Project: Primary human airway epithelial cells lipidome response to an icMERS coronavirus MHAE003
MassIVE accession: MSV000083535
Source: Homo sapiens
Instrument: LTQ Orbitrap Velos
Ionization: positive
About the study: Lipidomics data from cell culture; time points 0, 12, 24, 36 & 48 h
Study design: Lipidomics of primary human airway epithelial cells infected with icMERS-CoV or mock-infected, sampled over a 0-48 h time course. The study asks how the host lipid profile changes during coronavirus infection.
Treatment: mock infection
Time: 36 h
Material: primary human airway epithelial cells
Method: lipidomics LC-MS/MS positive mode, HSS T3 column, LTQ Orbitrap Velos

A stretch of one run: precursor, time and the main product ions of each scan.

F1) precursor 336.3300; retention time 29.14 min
>50%: 318.2949,319.2628,336.3253 | 15-50%: 97.1362,111.1404,166.1893,178.2158,206.2527,301.3245 | <15%: 192.2104

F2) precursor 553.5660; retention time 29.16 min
>50%: 284.3150,535.5501 | 15-50%: 479.3493,493.4246,495.4576,497.7016,534.9246,536.4987 | <15%: 508.6689,521.5593

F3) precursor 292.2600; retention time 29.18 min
>50%: 292.2607 | <15%: 95.0854,109.1011,123.1164,140.1432,180.1736,193.1698,235.2180,274.1740,274.2543

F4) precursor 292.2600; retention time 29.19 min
>50%: 274.2239 | 15-50%: 165.2058,179.1498,180.1477,221.2278,235.2451 | <15%: 95.1115,123.0907,222.2151,233.1053

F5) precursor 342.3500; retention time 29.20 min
>50%: 324.3657 | 15-50%: 268.3359,282.3200,298.3651,300.3232 | <15%: 295.3216,297.3373,299.3730,306.3173,325.3230

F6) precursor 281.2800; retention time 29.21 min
>50%: 263.1928 | 15-50%: 109.1312,123.1178,181.2218,207.1122,221.1679,224.1912,245.2552,264.2185 | <15%: 235.2349

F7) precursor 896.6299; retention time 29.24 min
>50%: 199.1415,227.1831 | 15-50%: 879.5634 | <15%: 487.4313

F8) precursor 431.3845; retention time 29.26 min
>50%: 228.2466,244.1349 | 15-50%: 173.1682,227.2284,413.4000 | <15%: 163.1725,193.2040,198.2106,209.2338,403.4078

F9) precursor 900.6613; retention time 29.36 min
>50%: 199.1484,227.2002 | <15%: 227.9175,243.1708,271.2493,331.2886,359.3170,715.7267,883.7183

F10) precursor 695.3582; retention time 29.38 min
>50%: 639.4658,677.6154 | 15-50%: 311.3024,594.5482,597.5963,634.8900,635.6190,637.6943,676.6842,678.5070

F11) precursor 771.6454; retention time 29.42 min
>50%: 753.5844 | 15-50%: 476.7986,630.7333,659.6583,686.6320,711.6816,712.5303,713.6334,735.4485,754.5920

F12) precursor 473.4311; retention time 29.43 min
>50%: 417.3188,455.4695 | 15-50%: 456.4431,473.4344 | <15%: 237.2605,413.3564,415.4242,427.4283,428.3513,445.4208

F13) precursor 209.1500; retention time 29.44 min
>50%: 173.1482,191.1585 | 15-50%: 149.0980 | <15%: 109.1507,153.1978,163.1619,166.1456,167.0934,181.1899,192.2032

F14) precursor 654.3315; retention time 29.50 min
>50%: 637.4835 | 15-50%: 297.3137,591.6237,594.7076,596.6220,598.5314,609.5856,635.6451,636.6101 | <15%: 542.5396

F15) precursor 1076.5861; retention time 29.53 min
>50%: 1059.6633 | 15-50%: 759.5205,909.6166,1041.7704 | <15%: 341.2141,625.4080,741.4940,947.6609,1003.6698,1058.7571

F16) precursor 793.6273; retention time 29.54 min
>50%: 775.6077 | 15-50%: 606.7352,681.6399,708.5760,719.6489,733.6910,776.7457 | <15%: 501.4432,695.7622,735.5651

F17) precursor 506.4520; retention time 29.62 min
>50%: 393.3941,394.3559 | 15-50%: 281.2198,282.2339,351.3441 | <15%: 239.1940,395.0463,488.4753

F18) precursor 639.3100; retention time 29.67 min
>50%: 583.2492,639.3121 | 15-50%: 582.2465 | <15%: 449.1489,450.1521,451.1542

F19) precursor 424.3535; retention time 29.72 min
>50%: 377.3824 | 15-50%: 406.3952 | <15%: 378.3470,407.3853

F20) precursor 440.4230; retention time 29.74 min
>50%: 422.4357 | 15-50%: 382.4469,423.3890 | <15%: 100.1254,358.3751,384.3910,395.4851

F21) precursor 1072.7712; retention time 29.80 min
>50%: 309.2786 | 15-50%: 213.1483 | <15%: 199.1327,225.1482

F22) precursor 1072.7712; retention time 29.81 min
>50%: 309.2916 | 15-50%: 1023.9293 | <15%: 225.1444,335.3066,353.3410,441.3561,1008.9125,1023.0482

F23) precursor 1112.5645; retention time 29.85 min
>50%: 309.2038,1095.9471 | 15-50%: 969.9550,1000.8990,1027.8130,1063.7773 | <15%: 909.6288,1048.9717,1049.7916,1080.8826

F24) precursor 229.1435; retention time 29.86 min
>50%: 170.0342,212.1746,213.2114 | 15-50%: 188.1753,202.2300 | <15%: 81.1066,184.2113,186.1157,188.9936,196.2402

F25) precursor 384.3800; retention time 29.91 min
>50%: 366.3929 | <15%: 355.4333,356.4187,367.3546

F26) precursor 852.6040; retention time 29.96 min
>50%: 199.1316,227.1605 | 15-50%: 835.6899 | <15%: 459.3791,487.3496,834.8201

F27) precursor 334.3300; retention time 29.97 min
>50%: 317.3095 | 15-50%: 278.2495,299.2187,316.3316 | <15%: 137.1689,210.2298,224.1625,238.2234,252.3124,264.2216

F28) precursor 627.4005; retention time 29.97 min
>50%: 227.2003 | 15-50%: 228.2037 | <15%: 109.1010,133.0856,199.1682,229.2065,255.2289,355.2484

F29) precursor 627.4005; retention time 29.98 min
>50%: 227.1435,609.4295 | 15-50%: 228.2386,514.6555,515.5366,568.8954,569.5526,595.4152,610.4206 | <15%: 571.5734

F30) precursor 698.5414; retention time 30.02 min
>50%: 681.6066 | 15-50%: 311.2874 | <15%: 600.5640,610.5898,611.4708,680.5833,682.2399

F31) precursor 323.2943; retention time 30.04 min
>50%: 95.0856,109.1012,123.1168,137.1324,151.1481 | 15-50%: 97.1012,111.1169,155.1065,165.1636,305.2836

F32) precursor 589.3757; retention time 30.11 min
>50%: 477.4321,571.5742 | 15-50%: 435.4790,476.4486,529.4666,531.5388,544.4641,570.7111,572.6171 | <15%: 365.3311

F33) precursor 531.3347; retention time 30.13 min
>50%: 475.2603 | 15-50%: 309.1609 | <15%: 401.1874,418.2922,419.1976,441.2553,443.2333,446.3595

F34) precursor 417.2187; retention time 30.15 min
>50%: 361.2024 | <15%: 319.1319,363.1668,375.1843,399.3530

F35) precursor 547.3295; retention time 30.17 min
>50%: 95.0851,109.1013,123.1170,292.2024,487.4161,488.4146,489.4290,529.4695 | 15-50%: 107.0861,529.4120

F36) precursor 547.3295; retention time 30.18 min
>50%: 529.4644 | 15-50%: 487.4336,491.3340,528.5414,530.4326 | <15%: 292.1993,473.4391,489.5831,490.3967,501.4373

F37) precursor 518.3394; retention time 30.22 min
>50%: 417.2185,473.2815 | <15%: 361.1562

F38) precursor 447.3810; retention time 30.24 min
>50%: 429.4620 | <15%: 226.2568,227.2339,387.3849,389.3513,391.3302,402.3595,403.4246,428.3658,431.1541

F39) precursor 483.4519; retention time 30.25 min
>50%: 465.4567 | 15-50%: 255.1368,423.4507,425.4221,427.1932,438.4370,464.5023,466.4130,483.4534 | <15%: 447.4611

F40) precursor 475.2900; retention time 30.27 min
>50%: 418.2859,419.2378 | <15%: 417.2935,419.8704

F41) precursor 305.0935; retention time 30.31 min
>50%: 263.0875 | 15-50%: 251.0591 | <15%: 123.1154,207.2520,235.2339

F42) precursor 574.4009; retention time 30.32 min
>50%: 473.3516,474.3607,556.5700 | 15-50%: 475.3638,515.4874,516.4878,518.4399,529.4996,555.5581,557.5826

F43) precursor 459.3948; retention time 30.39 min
>50%: 403.2713,441.4640 | 15-50%: 291.1824,328.3642,333.2413,442.4427 | <15%: 332.2887,413.4929,423.3950,424.4329

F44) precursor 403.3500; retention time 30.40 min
>50%: 385.3369,403.3454 | <15%: 149.0598

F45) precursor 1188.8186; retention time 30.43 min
>50%: 1171.9247 | 15-50%: 271.3112,359.2661,945.7732 | <15%: 557.5366,575.3706,619.4602,707.6128,839.6642,1171.1145

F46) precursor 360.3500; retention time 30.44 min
>50%: 305.0929 | 15-50%: 191.1064,263.0461 | <15%: 115.0751,192.1094,251.0464,307.1091,319.1083,342.2790

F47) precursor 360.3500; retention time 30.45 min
>50%: 305.1156 | 15-50%: 115.0763 | <15%: 191.1182,263.0831,307.1116,319.1080

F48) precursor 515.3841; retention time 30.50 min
>50%: 497.4489 | 15-50%: 459.3347,479.3408,496.5608,498.4482 | <15%: 384.3811,455.4468,457.4017,471.3986,473.4167

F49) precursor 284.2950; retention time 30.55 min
>50%: 284.2919 | 15-50%: 266.3018 | <15%: 102.1062,116.0271,198.1206,224.1711,248.2920,256.3224,265.3305,267.2968

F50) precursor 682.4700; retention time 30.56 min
>50%: 210.1422 | 15-50%: 670.7313 | <15%: 664.5857,671.4113

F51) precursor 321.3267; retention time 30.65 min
>50%: 303.3731 | 15-50%: 175.1049,176.1019,177.1747 | <15%: 97.1082,109.1401,149.0604,207.1748,221.2725,302.3412

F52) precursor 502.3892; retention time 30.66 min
>50%: 457.3989,484.4819,485.4269 | 15-50%: 292.2337,331.2278,445.3524,446.3212,483.4995 | <15%: 390.4380,439.4605

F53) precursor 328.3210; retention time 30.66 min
>50%: 300.3258,328.3249 | 15-50%: 298.3105,310.3103 | <15%: 97.1012,111.1168,156.1745,212.2367,282.3156

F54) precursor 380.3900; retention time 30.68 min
>50%: 268.3000,362.3801 | 15-50%: 212.2512,240.2913,296.3244,324.2759,363.3137 | <15%: 321.3599,322.3836,325.0308

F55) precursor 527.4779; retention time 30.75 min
>50%: 509.4800,519.0134 | 15-50%: 341.2534,467.4299,469.4838,471.4116,510.5654 | <15%: 481.5467,482.4873,491.2994

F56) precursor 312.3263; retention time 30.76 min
>50%: 254.2625,294.2813 | <15%: 268.3360,280.2382,295.2542

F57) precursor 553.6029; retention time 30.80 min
>50%: 535.4482 | 15-50%: 495.5281,497.1712,536.4292 | <15%: 363.4378,479.5520,493.5502,498.0977,508.5739,517.4177

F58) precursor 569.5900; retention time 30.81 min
>50%: 284.3329,285.3224 | 15-50%: 286.2953 | <15%: 551.3966

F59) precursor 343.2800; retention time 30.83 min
>50%: 231.1510,325.3416 | 15-50%: 97.1217,111.1230,118.9939,125.1160 | <15%: 83.1067,101.0944,324.3925,326.2873

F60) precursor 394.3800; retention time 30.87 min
>50%: 376.4033,377.3135 | <15%: 109.0643,151.1304,152.0992,234.2975,335.3247,336.3314,338.3624,366.4313

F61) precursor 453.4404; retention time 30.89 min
>50%: 435.4553 | 15-50%: 191.0628,233.1378,397.2759,436.4138 | <15%: 327.2123,393.3907,411.3750,417.4510,434.6871

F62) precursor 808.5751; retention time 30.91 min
>50%: 199.1097,227.1668 | 15-50%: 791.6312 | <15%: 459.3240,487.3542,749.6069,790.7999

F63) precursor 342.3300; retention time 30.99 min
>50%: 282.3336 | 15-50%: 283.2336 | <15%: 118.1552,244.2464,250.2935,265.0219,297.3461

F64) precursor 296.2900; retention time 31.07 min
>50%: 111.1003,212.1460,278.2690 | 15-50%: 83.0700,170.1881,184.1090,198.1872,226.1900,240.2249,279.3378

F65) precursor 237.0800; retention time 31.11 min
>50%: 116.9680,195.0360 | <15%: 134.9784,237.0830

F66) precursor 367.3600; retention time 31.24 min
>50%: 349.3987 | 15-50%: 299.2356,331.3891 | <15%: 123.1079,151.0870,255.2995,283.3305,307.3608,311.3069,339.3710

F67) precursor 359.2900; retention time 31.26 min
>50%: 359.2942 | 15-50%: 191.1067

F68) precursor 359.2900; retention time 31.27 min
>50%: 191.0851 | 15-50%: 341.3146 | <15%: 149.1483,191.9009,233.2033,275.2531,289.3091,303.3205,323.3443,342.3393

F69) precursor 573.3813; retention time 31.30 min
>50%: 461.3765,555.4927 | 15-50%: 202.0833,203.0467,286.2690,287.2939,515.5373,517.3326,554.4969,556.4663

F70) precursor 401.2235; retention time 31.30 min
>50%: 401.2240 | 15-50%: 345.1615 | <15%: 95.0856,120.0571,149.0596,289.0968,300.3260,311.2947,383.3307

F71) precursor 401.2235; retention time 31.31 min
>50%: 345.2220,383.3949 | 15-50%: 382.4654 | <15%: 275.2390,300.3694,311.3358,355.3208,356.3841,365.3233,384.3127

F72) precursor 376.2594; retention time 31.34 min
>50%: 358.3571 | 15-50%: 293.1969,359.2948 | <15%: 302.2832,313.3286,316.3225,320.3869,341.3272,348.3702,357.4190

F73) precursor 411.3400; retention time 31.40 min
>50%: 355.2994,393.3705 | 15-50%: 392.4271 | <15%: 155.1012,267.3167,287.1985,299.2444,337.3248,351.3182,394.3636

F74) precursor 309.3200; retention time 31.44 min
>50%: 251.2309,291.2714 | 15-50%: 109.0801,165.1166,225.1949,267.2414 | <15%: 111.0824,123.1547,151.1773,273.2869

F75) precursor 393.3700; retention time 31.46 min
>50%: 281.2527,375.3858,376.2835 | <15%: 109.0697,137.0988,151.1165,169.0806,335.3795,337.3387,357.3876

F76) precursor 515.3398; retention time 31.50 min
>50%: 459.2653 | 15-50%: 403.2029,441.2552 | <15%: 347.1398,497.3164

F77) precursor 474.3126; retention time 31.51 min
>50%: 418.2881,457.3584 | <15%: 325.3594,362.1867,418.9207,456.5586

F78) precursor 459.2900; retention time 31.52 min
>50%: 403.2325 | 15-50%: 347.1414,402.2273,441.2557 | <15%: 291.0783,346.1651,385.1929

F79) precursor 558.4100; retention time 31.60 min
>50%: 497.3496,515.3912,540.5321 | 15-50%: 457.3032,458.3461,459.3379,502.4871,539.5994,541.4432 | <15%: 500.5145

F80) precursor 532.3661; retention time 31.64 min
>50%: 457.3622,514.5080 | 15-50%: 474.4583,476.2091,487.4919,513.5378,515.5552 | <15%: 420.4620,458.3514,469.4397

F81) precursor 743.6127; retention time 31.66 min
>50%: 631.5931 | 15-50%: 476.4181 | <15%: 322.3034,477.4308,544.5007,545.5302,588.6051,589.5997,630.5986

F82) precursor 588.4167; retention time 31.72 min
>50%: 570.5231 | 15-50%: 132.0833,434.4596,476.4238,543.4606,571.4662 | <15%: 433.5087,503.2541,528.4023,552.5305

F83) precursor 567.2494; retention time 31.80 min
>50%: 549.5557,550.4251 | 15-50%: 311.3122 | <15%: 211.1630,312.3028,322.0093,548.5062

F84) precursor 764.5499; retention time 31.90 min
>50%: 199.1688,227.2100,747.6619 | <15%: 746.8755

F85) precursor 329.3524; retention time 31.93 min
>50%: 284.3011 | 15-50%: 203.1384,299.3731,311.2910,312.2966 | <15%: 189.1599,245.2731,253.1840,273.1991,285.1903

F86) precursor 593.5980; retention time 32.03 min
>50%: 481.4034 | 15-50%: 368.2744,369.2783,480.3996 | <15%: 140.1427,184.0729,349.3192,367.2681

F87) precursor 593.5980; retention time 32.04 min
>50%: 284.2695,481.4467,575.5156 | 15-50%: 480.4851,576.5171,585.1515 | <15%: 310.3752,533.6362,535.5372,537.3257

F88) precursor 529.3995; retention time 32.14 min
>50%: 473.3129,511.4685 | 15-50%: 512.4354 | <15%: 417.3888,457.4922,466.2653,471.5532,482.7978,494.4925,510.4561

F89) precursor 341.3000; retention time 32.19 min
>50%: 285.2962 | 15-50%: 95.1011,97.1205,109.1059,111.1123,123.1348,267.3156,296.3187,313.3913,323.3832

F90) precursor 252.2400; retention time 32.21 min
>50%: 180.2169 | 15-50%: 138.1672,140.1801,153.1579 | <15%: 195.2238

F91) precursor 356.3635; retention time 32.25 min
>50%: 231.2018,339.3662 | 15-50%: 273.2385,296.3492,340.3945 | <15%: 149.1437,245.2249,297.3639,299.3733,301.2862

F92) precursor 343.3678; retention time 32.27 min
>50%: 243.1841,299.3288 | 15-50%: 298.3165,326.4047,327.2359 | <15%: 187.1122,201.1151,217.2287,288.2292,308.3519

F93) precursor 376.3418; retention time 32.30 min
>50%: 358.3866,359.4173 | 15-50%: 293.3459 | <15%: 236.2365,285.3032,292.2487,302.2511,317.1901,331.3163,367.8605

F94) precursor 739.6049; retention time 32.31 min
>50%: 399.3746,665.6893,721.7092 | 15-50%: 679.8032,722.5690 | <15%: 607.6677,608.8396,663.6353,727.8516,728.9269

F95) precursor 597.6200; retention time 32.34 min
>50%: 298.3548,299.3314,300.3590,579.5602 | 15-50%: 537.5054,580.5451,597.6256 | <15%: 523.5521,539.5204,541.2922

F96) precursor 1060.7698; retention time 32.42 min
>50%: 227.1476 | <15%: 255.2303,271.2017,359.2440,1043.9312

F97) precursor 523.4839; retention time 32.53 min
>50%: 506.4718 | 15-50%: 465.4467,505.4299 | <15%: 311.3591,312.3757,463.3310,487.4930

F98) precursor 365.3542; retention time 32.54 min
>50%: 347.3307 | 15-50%: 329.3322 | <15%: 109.0412,123.1460,179.2050,207.2401,267.2554,283.2956,348.3154,350.3339

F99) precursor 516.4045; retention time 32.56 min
>50%: 471.4155,498.4634 | 15-50%: 404.4551,453.5152,460.3558,499.5300 | <15%: 325.3458,389.3361,480.3783,497.5555

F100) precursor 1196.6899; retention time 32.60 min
>50%: 1020.9309,1109.7404,1148.0167,1178.5571,1179.9601 | 15-50%: 309.3345,693.5969,912.3159,1151.9973,1161.0812
